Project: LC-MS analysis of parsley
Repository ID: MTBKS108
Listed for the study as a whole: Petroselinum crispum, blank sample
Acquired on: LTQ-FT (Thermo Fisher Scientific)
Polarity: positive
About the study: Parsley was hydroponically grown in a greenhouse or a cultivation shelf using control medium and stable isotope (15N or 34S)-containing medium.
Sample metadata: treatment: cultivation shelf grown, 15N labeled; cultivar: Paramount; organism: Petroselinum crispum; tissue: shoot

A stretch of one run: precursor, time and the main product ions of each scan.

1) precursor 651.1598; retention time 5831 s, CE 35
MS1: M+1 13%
271.1791,100%
363.3428,3%
433.0799,6%
519.1503,68%
565.1453,4%
632.2643,3%
633.3242,3%

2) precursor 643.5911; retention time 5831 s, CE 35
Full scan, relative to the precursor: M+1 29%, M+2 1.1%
324.3682,6%
335.6936,6%
356.0588,6%
487.5626,5%
527.7417,6%
539.4734,6%
557.3228,6%
567.4081,13%
581.6500,8%
583.6671,20%
597.3879,11%
600.3210,13%
608.0921,8%
615.3603,22%
624.9131,21%
625.5739,100%
626.4160,29%
628.3832,7%

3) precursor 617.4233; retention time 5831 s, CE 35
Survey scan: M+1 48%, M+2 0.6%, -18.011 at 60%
221.1877,12%
222.2186,6%
233.1875,11%
275.2373,6%
299.1666,10%
323.2365,9%
410.1153,6%
428.3599,6%
431.3347,14%
499.6512,9%
554.3463,6%
559.4175,6%
577.4843,7%
581.9178,13%
582.5366,32%
599.6661,51%
600.4611,100%
601.2404,9%

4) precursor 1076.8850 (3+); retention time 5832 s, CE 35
496.5956,26%
497.4242,52%
620.5144,26%
873.6188,24%
989.6427,24%
1010.3602,28%
1023.4817,28%
1030.0160,52%
1031.1400,24%
1032.0394,45%
1046.2285,32%
1059.8022,100%
1100.9619,59%
1102.6748,24%
1343.6973,26%
1369.2758,50%
1419.1777,31%
1685.7581,45%

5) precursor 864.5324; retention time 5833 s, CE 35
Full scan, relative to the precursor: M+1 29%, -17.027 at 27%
415.1561,7%
567.3300,7%
683.2440,5%
692.9864,8%
700.3694,6%
719.5396,8%
722.1231,8%
729.7800,14%
730.6257,7%
743.3255,25%
761.6130,8%
807.6589,7%
819.5081,16%
828.7803,14%
830.6146,12%
845.7235,6%
846.7658,37%
847.4000,100%

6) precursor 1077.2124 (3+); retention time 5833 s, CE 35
765.4882,24%
895.1013,18%
944.5618,23%
945.2579,46%
954.5015,21%
1010.6302,74%
1011.6387,18%
1025.6226,22%
1027.0607,26%
1079.1382,30%
1098.6514,30%
1103.7603,41%
1212.6616,27%
1234.1990,100%
1270.3383,18%
1342.8521,22%
1443.2374,29%
1444.9008,20%

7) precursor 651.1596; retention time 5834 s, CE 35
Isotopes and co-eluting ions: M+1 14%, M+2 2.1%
271.0818,100%
363.2476,6%
403.3002,2%
433.0957,5%
475.2369,3%
519.2657,65%
565.0947,6%
632.4291,3%
633.3354,3%

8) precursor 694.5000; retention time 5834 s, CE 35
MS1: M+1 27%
607.3292,7%
663.3817,100%

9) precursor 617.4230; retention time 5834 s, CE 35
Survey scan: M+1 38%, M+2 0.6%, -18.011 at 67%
221.1148,7%
225.1757,7%
235.1667,5%
248.1589,5%
271.1118,11%
352.3735,6%
364.3303,7%
457.3254,7%
557.3695,4%
572.0374,4%
574.3707,6%
576.4531,7%
577.3329,4%
581.8776,4%
582.5269,46%
585.7310,4%
599.5438,35%
600.5308,100%

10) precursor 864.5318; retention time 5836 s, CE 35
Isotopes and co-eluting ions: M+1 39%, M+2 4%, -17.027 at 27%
477.4054,6%
528.0374,3%
545.6589,3%
552.5551,3%
553.3854,3%
585.4182,3%
665.3513,6%
679.0988,4%
683.2691,7%
690.2907,4%
696.3292,4%
743.2828,15%
756.7723,3%
774.6285,3%
817.9301,4%
820.9345,4%
829.5287,3%
847.1773,100%

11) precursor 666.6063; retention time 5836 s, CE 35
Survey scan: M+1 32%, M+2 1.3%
253.0691,9%
334.3708,17%
343.4136,8%
383.1946,11%
422.9011,11%
503.2729,8%
553.9545,15%
554.6959,9%
559.7950,11%
605.6457,13%
610.2621,100%
617.2819,12%
621.3553,7%
622.6401,8%
630.3988,19%
631.3843,10%
648.5282,37%
650.0416,11%

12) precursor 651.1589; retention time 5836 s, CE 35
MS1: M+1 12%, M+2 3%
271.1512,100%
363.3259,5%
433.1791,5%
475.2594,3%
519.1754,59%
565.0954,7%
632.5671,2%
633.5063,2%

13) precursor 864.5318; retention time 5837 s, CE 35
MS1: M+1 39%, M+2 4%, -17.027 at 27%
327.1356,3%
443.5334,3%
502.2324,3%
624.5906,3%
631.3142,2%
639.1584,5%
644.6063,3%
683.3295,21%
684.1874,7%
730.6507,6%
735.2127,4%
743.8550,8%
744.7066,5%
781.8718,3%
846.5097,10%
847.1849,100%
848.3227,26%
855.9210,2%

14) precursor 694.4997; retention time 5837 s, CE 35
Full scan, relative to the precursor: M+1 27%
607.5035,8%
663.3917,100%

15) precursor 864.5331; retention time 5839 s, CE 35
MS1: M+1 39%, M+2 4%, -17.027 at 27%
251.1850,4%
477.2354,12%
519.3749,5%
641.5646,8%
647.8056,3%
683.3006,21%
718.5018,3%
741.6157,3%
743.3306,13%
801.6746,3%
803.3163,4%
818.0073,3%
845.9505,14%
847.1934,100%

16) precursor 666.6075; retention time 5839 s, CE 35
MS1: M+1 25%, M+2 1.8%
311.1507,10%
327.3092,6%
425.1722,8%
433.8250,7%
443.3933,6%
459.5427,10%
554.3395,35%
599.4545,17%
608.2926,6%
609.2337,32%
610.3229,100%
613.3906,12%
617.4782,17%
620.3604,7%
621.4934,21%
637.9813,8%
648.4637,43%
649.2104,26%

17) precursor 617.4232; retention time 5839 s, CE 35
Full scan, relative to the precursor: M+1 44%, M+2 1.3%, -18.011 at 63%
181.0992,4%
209.2181,4%
221.0672,4%
229.9610,3%
263.1516,3%
300.0588,3%
327.4026,5%
365.2916,4%
391.0330,3%
411.2502,3%
431.4366,16%
499.5750,7%
501.4986,3%
553.4675,4%
559.6505,14%
570.9027,4%
581.5349,12%
599.4664,100%

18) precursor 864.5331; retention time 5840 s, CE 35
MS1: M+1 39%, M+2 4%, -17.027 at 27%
501.7534,3%
522.4058,5%
583.3873,4%
598.2847,3%
617.6773,3%
655.0875,3%
681.9412,3%
683.2192,17%
743.2309,25%
744.1805,10%
805.4683,3%
815.0793,4%
819.7004,4%
821.7348,7%
829.0240,5%
833.3403,3%
847.2413,100%
848.3110,38%

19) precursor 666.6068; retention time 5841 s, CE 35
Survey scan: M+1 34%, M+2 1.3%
308.1767,15%
340.4136,18%
413.7899,18%
522.5676,20%
529.9688,24%
553.3326,81%
554.4781,57%
603.4957,26%
608.8433,26%
609.8570,100%
610.4904,95%
617.4496,22%
620.4759,52%
631.2515,21%
638.4860,28%
647.5683,38%
648.5735,77%
663.9828,16%

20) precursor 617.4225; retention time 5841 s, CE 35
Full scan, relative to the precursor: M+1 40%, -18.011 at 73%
221.0960,10%
291.2686,3%
295.1909,3%
299.1235,3%
377.1716,3%
423.2028,3%
431.4615,5%
449.2639,3%
471.1600,3%
488.9036,3%
499.4048,4%
521.4671,3%
529.0352,3%
561.6025,7%
581.4511,18%
598.6415,9%
599.5212,100%
607.5475,3%

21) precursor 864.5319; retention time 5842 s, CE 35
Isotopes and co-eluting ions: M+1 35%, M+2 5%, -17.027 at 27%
329.1442,3%
357.3711,2%
478.5094,5%
521.1212,3%
536.3441,3%
591.5106,3%
636.9135,3%
683.1938,23%
684.3633,7%
725.0098,3%
743.3255,23%
744.5911,5%
777.6354,3%
803.2208,3%
823.8376,2%
829.1860,7%
847.1940,100%
848.3764,38%

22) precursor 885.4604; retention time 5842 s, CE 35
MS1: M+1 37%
543.4764,4%
557.3110,3%
573.4200,4%
604.1047,5%
619.3342,4%
663.6689,6%
706.6287,3%
707.4024,4%
721.5356,100%
723.3126,7%
753.9821,4%
755.5002,4%
785.9313,3%
811.7463,4%
813.5971,4%
866.0211,8%
866.7880,19%
867.5952,10%

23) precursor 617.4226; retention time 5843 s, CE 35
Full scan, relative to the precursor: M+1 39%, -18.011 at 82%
181.1653,4%
221.1478,7%
225.2690,2%
247.1642,2%
312.3508,2%
317.2940,5%
339.4153,3%
349.4083,3%
365.2147,4%
377.3795,5%
431.3809,11%
519.6127,4%
525.4416,6%
559.6743,6%
571.1625,8%
581.4439,17%
599.4322,100%
600.7280,2%

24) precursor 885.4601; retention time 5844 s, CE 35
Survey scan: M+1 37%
254.9194,5%
401.0791,6%
502.5748,7%
559.4156,4%
561.5765,6%
607.4118,9%
635.5479,7%
703.4873,5%
721.5296,100%
722.7472,9%
731.2918,6%
734.7615,6%
765.3675,5%
787.3404,5%
797.8777,9%
839.6077,8%
866.6506,8%
867.7765,6%

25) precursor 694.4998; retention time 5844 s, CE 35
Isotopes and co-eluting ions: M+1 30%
607.3943,6%
663.3781,100%

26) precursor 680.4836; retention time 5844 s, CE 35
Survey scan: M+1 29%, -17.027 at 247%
208.0334,28%
301.1373,72%
315.0335,28%
387.2462,26%
394.3378,32%
403.3515,22%
422.3752,30%
460.7455,30%
483.3789,40%
519.6863,24%
524.4332,24%
564.9895,22%
599.5561,36%
639.6129,24%
645.2307,32%
649.0552,24%
662.5247,100%
663.4977,54%

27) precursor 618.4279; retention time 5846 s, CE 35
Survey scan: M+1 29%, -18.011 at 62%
208.1543,6%
234.2533,6%
279.2274,8%
293.1602,6%
326.0693,6%
363.4221,21%
393.3263,14%
393.9755,6%
453.2278,7%
465.2851,6%
489.7762,8%
526.1968,9%
539.3853,6%
559.4562,7%
575.6020,9%
582.4221,31%
599.5389,25%
600.5545,100%

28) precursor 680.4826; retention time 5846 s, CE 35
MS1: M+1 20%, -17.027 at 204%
255.1735,15%
286.1167,18%
301.1801,23%
333.3890,17%
373.2878,24%
402.4031,18%
429.2755,17%
470.4192,26%
481.4116,26%
493.4719,30%
533.6124,22%
537.2523,17%
549.2133,15%
584.6104,19%
605.5292,40%
639.4940,18%
662.3172,100%
663.5212,66%

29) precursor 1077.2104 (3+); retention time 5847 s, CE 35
758.6066,38%
808.2362,36%
870.2231,40%
915.2062,46%
971.6821,36%
977.4241,36%
1000.8767,36%
1010.0233,83%
1025.2412,74%
1059.3535,72%
1079.1415,48%
1211.2587,76%
1342.7001,100%
1370.7533,32%
1395.9735,59%
1476.1354,85%
1609.8500,34%
1689.4972,36%

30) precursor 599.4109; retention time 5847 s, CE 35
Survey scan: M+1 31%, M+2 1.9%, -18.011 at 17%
221.2728,21%
233.1107,12%
239.0823,5%
299.2230,6%
311.3464,5%
361.3535,7%
365.2570,7%
377.2050,11%
391.2981,8%
493.4854,7%
507.4490,36%
515.4995,27%
539.6442,8%
543.3740,5%
563.4059,9%
571.6962,6%
580.9125,18%
581.5366,100%
